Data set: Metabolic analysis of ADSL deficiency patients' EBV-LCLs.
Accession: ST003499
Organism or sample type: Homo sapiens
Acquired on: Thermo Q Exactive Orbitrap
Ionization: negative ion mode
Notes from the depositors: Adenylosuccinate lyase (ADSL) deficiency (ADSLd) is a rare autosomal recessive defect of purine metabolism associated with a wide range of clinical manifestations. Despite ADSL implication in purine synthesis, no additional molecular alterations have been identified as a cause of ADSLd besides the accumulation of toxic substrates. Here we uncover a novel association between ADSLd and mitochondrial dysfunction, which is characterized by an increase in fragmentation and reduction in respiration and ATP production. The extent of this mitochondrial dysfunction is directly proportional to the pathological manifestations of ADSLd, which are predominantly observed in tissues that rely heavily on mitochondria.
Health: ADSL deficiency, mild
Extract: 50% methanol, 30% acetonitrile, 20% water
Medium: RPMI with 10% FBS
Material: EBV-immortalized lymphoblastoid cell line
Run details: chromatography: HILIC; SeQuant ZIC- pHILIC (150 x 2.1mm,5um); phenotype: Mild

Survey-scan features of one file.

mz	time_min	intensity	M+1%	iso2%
89.025	20.82	9.5e5	-	-
100.986	20.95	3.4e6	-	-
194.906	21.03	1.1e6	-	-
116.929	21.03	9.8e5	-	-
94.993	21.33	8.1e5	-	-
94.993	21.48	7.0e5	-	-
115.077	21.52	1.6e6	-	-
84.009	21.59	7.3e5	-	-
94.993	21.67	5.8e5	-	-
91.022	21.78	1.8e6	-	-
166.054	21.99	1.0e6	-	-
170.028	21.99	8.0e5	-	-
96.970	22.14	6.8e5	-	-
123.902	22.20	5.8e5	-	-
105.936	22.33	1.0e6	-	-
123.902	22.33	5.6e5	-	-
115.077	22.37	1.8e6	-	-
194.906	22.41	1.7e6	-	-
116.929	22.41	1.5e6	-	-
91.022	22.43	1.8e6	-	-
143.108	22.58	1.1e6	-	-
123.902	22.90	5.8e5	-	-
94.981	23.32	4.5e6	-	-
123.902	23.32	5.8e5	-	-
143.108	23.54	1.1e6	-	-
115.077	23.62	1.8e6	-	-
123.902	23.64	5.5e5	-	-
115.077	24.00	1.8e6	-	-
123.902	24.05	5.5e5	-	-
170.028	24.07	8.1e5	-	-
94.981	24.17	4.6e6	-	-
115.077	24.34	1.8e6	-	-
